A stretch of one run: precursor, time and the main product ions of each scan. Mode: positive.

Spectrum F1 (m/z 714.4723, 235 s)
(201.068, 11);(207.173, 9);(276.233, 9);
(279.197, 8);(306.244, 10);(324.255, 11);
(407.235, 14);(424.258, 8);(425.239, 11);
(426.223, 12);(437.247, 11);(455.249, 8);
(630.432, 11);(631.433, 9);(648.442, 11);
(685.469, 11);(697.461, 11);(714.472, 100)

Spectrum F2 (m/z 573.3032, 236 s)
(149.133, 6);(154.122, 10);(188.054, 14);
(237.222, 18);(294.241, 18);(295.246, 7);
(311.257, 6);(312.257, 11);(313.253, 7);
(329.267, 7);(351.247, 7);(391.150, 7);
(433.138, 10);(451.154, 9);(511.149, 9);
(538.350, 15);(539.351, 7);(573.304, 100)

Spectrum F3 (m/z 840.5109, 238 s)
(154.124, 12);(170.117, 5);(188.053, 14);
(205.078, 7);(237.159, 21);(292.188, 4);
(464.230, 6);(496.258, 10);(497.265, 4);
(680.415, 7);(807.473, 4);(808.474, 4);
(818.471, 5);(835.472, 11);(836.479, 90);
(837.477, 100);(838.477, 31);(840.512, 17)

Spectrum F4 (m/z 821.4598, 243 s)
(183.109, 9);(200.164, 23);(213.087, 7);
(214.144, 10);(296.194, 12);(314.210, 9);
(327.227, 61);(328.233, 14);(341.243, 61);
(342.245, 19);(343.251, 8);(563.331, 9);
(607.378, 8);(640.428, 34);(641.436, 11);
(801.504, 11);(818.492, 12);(821.458, 100)

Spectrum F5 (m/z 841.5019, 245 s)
(154.124, 10);(170.120, 6);(182.115, 11);
(186.147, 7);(188.051, 22);(205.077, 11);
(237.159, 16);(292.187, 8);(464.235, 7);
(559.326, 11);(680.421, 37);(681.423, 14);
(751.464, 8);(836.478, 7);(837.479, 100);
(838.477, 53);(839.487, 16);(841.510, 25)

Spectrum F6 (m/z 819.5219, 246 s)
(128.107, 34);(154.122, 50);(155.127, 26);
(156.103, 35);(188.051, 54);(190.049, 43);
(205.081, 29);(206.083, 38);(237.160, 36);
(292.191, 26);(327.228, 83);(341.242, 92);
(560.333, 32);(561.330, 57);(640.427, 73);
(783.472, 67);(815.500, 100);(816.500, 86)

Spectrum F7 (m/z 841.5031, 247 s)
(154.123, 12);(186.150, 7);(188.052, 29);
(205.079, 11);(237.162, 9);(292.185, 7);
(374.189, 6);(496.263, 12);(559.329, 10);
(680.418, 26);(681.417, 9);(751.448, 8);
(783.494, 13);(836.475, 8);(837.480, 100);
(838.482, 58);(839.493, 21);(841.504, 34)

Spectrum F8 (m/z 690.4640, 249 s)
(142.088, 5);(154.120, 7);(188.053, 6);
(205.213, 7);(327.194, 7);(334.230, 15);
(359.267, 8);(403.255, 14);(434.722, 5);
(488.278, 7);(554.273, 7);(603.434, 10);
(604.436, 6);(646.476, 5);(687.411, 5);
(690.465, 100)

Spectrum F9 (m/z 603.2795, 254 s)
(105.071, 20);(120.034, 33);(122.108, 22);
(188.050, 33);(192.100, 24);(287.242, 26);
(310.226, 21);(323.221, 44);(361.257, 36);
(363.228, 26);(377.262, 95);(395.247, 35);
(437.262, 23);(463.125, 21);(583.478, 49);
(587.315, 34);(603.278, 100)

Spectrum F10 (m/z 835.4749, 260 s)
(180.103, 3);(183.111, 3);(200.164, 16);
(201.124, 5);(228.158, 7);(296.198, 5);
(341.242, 55);(342.247, 14);(343.248, 3);
(427.288, 3);(606.384, 5);(654.443, 15);
(655.446, 6);(789.430, 3);(807.447, 3);
(817.469, 3);(832.461, 3);(835.476, 100)

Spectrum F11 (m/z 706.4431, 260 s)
(129.046, 4);(184.044, 5);(201.066, 6);
(228.050, 4);(397.189, 4);(419.237, 5);
(428.288, 5);(444.274, 4);(627.222, 6);
(655.219, 7);(662.451, 7);(663.457, 5);
(684.456, 4);(687.244, 5);(702.465, 11);
(703.468, 14);(704.472, 4);(706.442, 100)

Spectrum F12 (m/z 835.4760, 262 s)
(134.094, 3);(183.113, 5);(200.164, 20);
(201.123, 6);(201.166, 3);(228.158, 10);
(296.196, 7);(314.211, 3);(327.225, 3);
(341.244, 100);(342.246, 19);(428.285, 3);
(606.387, 7);(640.423, 3);(654.442, 24);
(655.442, 10);(805.468, 3);(835.474, 83)

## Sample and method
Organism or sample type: Cyanobacteria
Acquired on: maXis
Study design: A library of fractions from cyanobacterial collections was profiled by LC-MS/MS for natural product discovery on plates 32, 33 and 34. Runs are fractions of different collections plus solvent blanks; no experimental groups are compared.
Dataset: Cyanobacteria Plate 32 33 34
